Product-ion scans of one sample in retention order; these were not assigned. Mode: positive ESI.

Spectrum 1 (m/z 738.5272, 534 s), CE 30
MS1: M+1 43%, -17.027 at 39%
62.072,21
93.093,11
102.111,12
183.970,13
210.914,100
210.926,38
296.727,13
302.784,28
302.802,18
311.259,17
334.385,12
346.724,13
383.749,14
470.574,13
695.795,13

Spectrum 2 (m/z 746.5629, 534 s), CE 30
81.007,3
83.886,3
89.060,10
90.891,3
105.070,4
117.070,5
122.097,3
131.086,5
133.086,4
133.862,3
136.059,3
146.143,3
184.074,3
302.786,11
317.016,3
355.299,7
367.299,5
384.325,100
401.352,35
476.353,3
640.013,3
691.736,3

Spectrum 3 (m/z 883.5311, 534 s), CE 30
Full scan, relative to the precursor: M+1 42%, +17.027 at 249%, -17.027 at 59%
73.991,32
87.044,29
121.090,29
213.253,29
302.780,68
302.800,100
312.733,48
322.060,35
393.027,32
443.454,35
448.135,33
565.015,33
622.790,46
697.778,41

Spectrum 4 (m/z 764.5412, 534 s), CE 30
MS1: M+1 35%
54.912,44
84.958,49
154.084,46
178.905,41
218.186,48
220.256,44
302.783,100
302.803,85
336.900,44
413.008,47
481.383,52
579.769,44
603.599,45
625.094,57
681.314,48
707.633,51
738.575,48

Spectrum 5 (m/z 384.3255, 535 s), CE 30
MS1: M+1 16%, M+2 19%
52.900,41
68.047,44
75.036,41
97.852,36
105.070,100
117.070,67
302.781,65
302.801,97
371.953,44
375.322,40
384.326,74

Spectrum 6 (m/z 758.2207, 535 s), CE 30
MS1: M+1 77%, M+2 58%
249.985,22
299.062,51
302.793,100
323.191,32
378.674,26
690.181,31

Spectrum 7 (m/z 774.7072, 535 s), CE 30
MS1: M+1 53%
68.992,15
72.996,14
74.097,100
120.141,17
204.904,14
290.976,14
302.795,28
329.819,15
452.371,14
474.695,16
513.551,17
523.577,18
567.944,16
581.525,18
612.077,15
628.027,16
651.420,16
772.316,17

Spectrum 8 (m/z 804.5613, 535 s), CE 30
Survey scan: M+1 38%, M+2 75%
110.962,8
176.909,9
184.073,100
212.121,10
214.024,25
234.141,11
255.268,10
270.731,8
302.784,9
313.028,8
509.949,9

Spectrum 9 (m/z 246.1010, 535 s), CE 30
59.988,32
79.973,31
83.997,34
84.960,100
103.918,33
107.921,30
143.997,39
163.028,41
223.281,27
232.891,32
234.848,35
236.860,30

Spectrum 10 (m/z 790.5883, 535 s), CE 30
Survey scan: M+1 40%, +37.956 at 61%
60.929,41
89.060,66
90.921,39
131.833,41
133.086,48
159.811,47
225.166,44
246.748,54
268.802,43
302.781,100
302.803,92
414.230,50
428.226,52
455.904,48
577.734,51
610.552,52
635.235,53
695.424,50
727.863,58

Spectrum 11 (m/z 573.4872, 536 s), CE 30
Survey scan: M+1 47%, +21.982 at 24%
59.083,38
74.984,32
89.094,31
121.934,35
215.076,34
234.079,42
302.792,100
321.352,44
407.111,42
445.842,35
453.261,37
505.893,39

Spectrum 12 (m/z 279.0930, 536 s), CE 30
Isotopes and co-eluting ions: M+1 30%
62.045,8
149.023,10
167.053,6
219.057,8
243.164,5
268.717,6
279.093,100

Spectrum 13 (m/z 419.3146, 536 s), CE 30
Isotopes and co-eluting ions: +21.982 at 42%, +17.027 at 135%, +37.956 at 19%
71.086,56
79.049,29
84.053,25
90.924,23
302.795,100
403.392,28

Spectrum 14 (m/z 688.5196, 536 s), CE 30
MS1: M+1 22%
51.003,36
61.981,42
89.060,83
133.086,35
212.908,35
214.984,100
214.995,72
351.709,50
357.329,37
582.240,49
589.518,39

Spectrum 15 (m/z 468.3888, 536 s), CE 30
89.060,16
133.085,17
153.133,14
163.019,14
211.150,19
211.165,100
211.179,32
302.797,25
431.771,18

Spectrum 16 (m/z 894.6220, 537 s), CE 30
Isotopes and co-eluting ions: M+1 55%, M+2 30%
74.097,100
83.996,23
96.053,24
118.019,23
137.978,25
302.793,91
652.012,23
691.736,27
705.140,25
790.325,29

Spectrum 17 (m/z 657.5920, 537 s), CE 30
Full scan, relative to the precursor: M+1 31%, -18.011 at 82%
63.064,17
68.057,19
75.960,18
184.073,58
264.762,22
302.791,65
315.074,18
348.432,20
358.310,100
384.325,37
500.593,21
507.660,23

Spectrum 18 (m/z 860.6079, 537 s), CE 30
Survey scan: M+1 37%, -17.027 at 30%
71.942,28
95.907,34
98.916,28
116.061,27
136.074,30
214.891,59
214.903,58
262.252,100
301.159,34
302.796,30
318.931,29
676.890,35

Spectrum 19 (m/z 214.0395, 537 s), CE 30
50.068,16
59.037,15
191.024,100
214.040,26

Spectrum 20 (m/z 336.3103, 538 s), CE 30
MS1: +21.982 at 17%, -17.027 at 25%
62.004,19
69.006,17
73.024,16
128.897,14
144.001,17
151.096,31
213.262,100
213.774,16
229.842,15
302.787,29

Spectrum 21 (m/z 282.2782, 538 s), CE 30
62.144,100
64.784,57
67.372,52
75.617,59
89.336,61
90.188,55
153.449,64
172.407,56
282.278,91

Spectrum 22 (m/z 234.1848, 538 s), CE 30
77.927,7
81.908,9
160.796,8
188.092,17
229.177,8
234.185,100

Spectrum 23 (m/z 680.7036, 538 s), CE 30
140.858,33
142.858,35
149.167,34
159.850,36
302.777,37
302.797,100
331.355,31
354.691,38
447.022,35
532.005,43
598.135,32

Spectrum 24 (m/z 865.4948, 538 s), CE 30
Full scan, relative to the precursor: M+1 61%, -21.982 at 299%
117.988,29
215.838,31
228.766,33
292.950,32
302.785,89
310.034,28
311.296,28
463.218,64
481.230,38
509.203,72
509.878,35
527.214,34
548.060,36
701.370,50
865.490,100

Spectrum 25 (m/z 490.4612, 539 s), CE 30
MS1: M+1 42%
127.976,27
240.300,24
262.254,100
302.780,29
302.797,90
448.370,22

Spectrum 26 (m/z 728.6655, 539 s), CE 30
61.946,3
74.918,3
77.936,3
138.168,3
184.073,100
384.325,6
424.104,3
429.663,3
507.104,3
686.915,4

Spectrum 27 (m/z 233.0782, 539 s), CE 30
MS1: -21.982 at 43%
51.090,32
55.477,33
62.686,33
64.026,33
75.439,36
76.965,37
87.210,32
133.281,35
146.234,34
214.324,43
214.339,100
214.665,66
214.674,46
224.580,34
233.079,68

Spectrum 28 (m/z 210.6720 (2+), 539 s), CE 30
55.669,29
58.352,33
73.123,28
90.773,30
91.627,30
105.034,55
107.071,29
111.720,28
123.080,32
128.019,75
147.715,27
149.060,100
151.076,33
153.436,32
214.999,88
248.437,28
279.566,28
302.790,46
339.084,29

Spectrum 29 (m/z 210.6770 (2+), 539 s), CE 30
62.109,67
66.025,38
71.053,35
72.771,45
112.192,39
123.081,46
128.019,74
146.412,37
149.060,100
151.035,41
159.644,39
170.066,44
201.996,44
213.118,40
234.797,38
245.023,39
299.784,41
302.799,99
325.514,42

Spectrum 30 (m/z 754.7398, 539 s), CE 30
55.059,3
62.089,3
85.889,3
86.097,5
184.073,100
302.784,9
338.058,3
356.293,3
367.259,3
389.297,3
393.106,3
665.485,4
750.188,3

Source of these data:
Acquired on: Thermo Q Exactive HF-X Orbitrap
Preparation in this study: Cells treated 24 h, MTBE/methanol lipid extraction with SPLASH LIPIDOMIX internal standard; reversed phase C30 LC, Q Exactive HF-X, polarity switching, MS 200-1400 m/z.
Run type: pooled QC
Method: data-dependent MS2, positive mode
This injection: material: Hep3B Cells; chromatography: Reversed phase; Thermo Accucore C30 (150 x 2.1mm,2.6um)
Study: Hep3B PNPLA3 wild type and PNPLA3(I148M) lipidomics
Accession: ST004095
